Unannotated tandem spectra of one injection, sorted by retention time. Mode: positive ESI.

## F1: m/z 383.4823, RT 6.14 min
173.131	18
225.120	14
279.180	30
289.136	14
307.134	28
319.236	15
337.233	29
347.175	62
365.202	100
366.182	26

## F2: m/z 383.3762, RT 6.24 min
173.109	12
279.192	19
289.132	17
307.212	25
319.174	15
337.179	29
347.192	42
348.241	14
365.210	100
366.220	25

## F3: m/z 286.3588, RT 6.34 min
112.065	10
130.063	15
137.161	7
147.123	14
165.138	42
166.164	7
250.135	26
251.132	6
268.163	100
269.173	13

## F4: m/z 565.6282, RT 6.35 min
266.143	28
349.148	33
350.122	12
367.143	77
368.106	15
369.212	89
385.135	18
547.218	100
548.220	34
549.265	29

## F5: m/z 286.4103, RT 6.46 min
127.058	10
130.058	10
137.163	35
142.121	11
165.144	36
183.119	38
250.157	32
268.163	100
269.112	12
270.177	15

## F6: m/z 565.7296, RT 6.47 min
200.119	8
266.155	12
351.174	29
367.199	8
368.145	9
369.198	49
547.246	12
548.264	7
549.236	100
550.221	6

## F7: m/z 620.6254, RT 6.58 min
337.027	72
338.067	33
422.046	100
423.125	23
440.088	57
441.120	22
601.115	11
602.123	43
603.077	57
604.044	12

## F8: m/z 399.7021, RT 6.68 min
171.118	17
211.109	19
237.141	16
249.163	15
263.087	18
267.141	22
345.199	36
363.193	100
364.143	26
381.201	59

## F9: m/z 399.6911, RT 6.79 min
173.132	25
207.086	53
211.104	20
263.095	20
269.157	25
345.177	24
363.187	89
369.236	45
381.220	100
382.173	23

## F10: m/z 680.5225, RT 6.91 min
464.197	7
482.216	16
500.174	9
644.232	22
645.290	11
646.284	5
661.243	10
662.245	100
663.238	29
664.185	11

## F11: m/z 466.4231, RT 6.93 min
250.158	100
251.161	14
252.158	20
268.125	6
286.129	19
430.168	7
447.212	11
448.205	45
449.185	18
450.196	11

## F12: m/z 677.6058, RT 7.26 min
308.110	20
326.114	38
464.157	16
480.186	21
496.207	40
498.147	25
642.238	24
659.251	61
660.190	100
661.188	24

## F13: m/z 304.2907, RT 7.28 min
204.116	7
221.068	5
231.162	5
273.188	100
274.117	8
280.794	7
285.117	25
286.073	10
287.149	13
290.057	7

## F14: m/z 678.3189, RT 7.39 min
326.144	20
478.190	24
496.207	77
497.206	29
498.185	26
631.230	25
642.192	28
659.202	100
660.236	79
661.204	31

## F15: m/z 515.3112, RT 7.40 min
147.111	13
299.141	13
317.241	32
318.213	10
343.139	100
344.121	25
345.154	20
469.262	29
471.258	15
513.215	10

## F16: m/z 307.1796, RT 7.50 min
105.139	14
117.098	12
133.117	71
167.073	15
175.093	49
219.078	15
229.083	46
247.065	100
248.046	20
261.157	18

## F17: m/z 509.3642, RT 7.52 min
219.157	8
301.138	8
346.173	23
365.140	7
410.161	57
411.148	17
464.219	18
481.204	100
482.186	24
492.131	12

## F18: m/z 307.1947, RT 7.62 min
105.137	20
117.110	7
133.131	66
173.082	9
175.127	38
201.110	15
219.102	11
229.080	36
247.071	100
261.130	13

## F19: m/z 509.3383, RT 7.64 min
346.109	26
410.146	76
411.167	24
464.164	29
474.204	14
481.210	100
482.172	33
490.248	30
491.170	19
492.186	30

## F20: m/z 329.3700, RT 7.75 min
247.049	12
269.050	100
270.067	16

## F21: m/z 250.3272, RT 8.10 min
125.096	7
126.123	15
152.054	24
163.105	6
180.104	40
181.101	36
192.120	12
194.135	8
232.143	100
233.128	14

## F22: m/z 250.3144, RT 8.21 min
126.135	11
135.146	7
152.107	19
163.119	6
180.089	32
181.120	37
192.115	13
215.167	7
232.166	100
233.137	14

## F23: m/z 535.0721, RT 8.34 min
267.169	27
488.168	21
489.187	34
490.230	21
491.221	50
492.246	28
498.144	27
516.153	100
517.183	49
518.196	21

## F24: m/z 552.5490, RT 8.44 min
516.201	11
517.179	4
534.208	100
535.172	38
536.162	7

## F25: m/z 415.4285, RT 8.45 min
119.121	100
120.081	11
127.073	10
133.090	13
246.999	6
277.096	18
279.068	5
295.068	31
397.128	19
398.103	6

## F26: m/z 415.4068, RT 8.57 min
119.112	100
120.087	11
133.064	13
246.968	8
259.062	7
277.078	12
279.102	8
295.062	34
396.142	6
397.109	19

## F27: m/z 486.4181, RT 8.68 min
216.110	23
221.122	6
237.022	12
272.109	39
273.117	9
373.166	5
417.132	100
418.203	22
442.197	12
443.228	5

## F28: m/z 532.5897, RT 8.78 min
257.187	16
454.182	22
455.186	14
472.209	75
473.195	39
490.182	30
496.192	17
514.193	93
515.165	100
516.199	32

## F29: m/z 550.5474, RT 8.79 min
232.050	6
454.181	7
472.213	12
473.224	6
490.196	20
514.163	16
515.192	9
532.138	100
533.130	29
534.146	9

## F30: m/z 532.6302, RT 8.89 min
269.158	30
454.254	27
472.178	90
473.213	33
486.220	21
490.149	28
513.167	23
514.202	100
515.183	92
516.167	66

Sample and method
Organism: Fungi
Mass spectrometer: amaZon X
Preparation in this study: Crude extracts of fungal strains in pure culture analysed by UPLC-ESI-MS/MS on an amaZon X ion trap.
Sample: material: crude extract of pure fungal culture; method: UPLC-ESI-MS/MS, amaZon X; setting: root endosphere isolate
Data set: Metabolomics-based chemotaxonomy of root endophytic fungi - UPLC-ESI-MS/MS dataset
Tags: Endophytes, Fungi
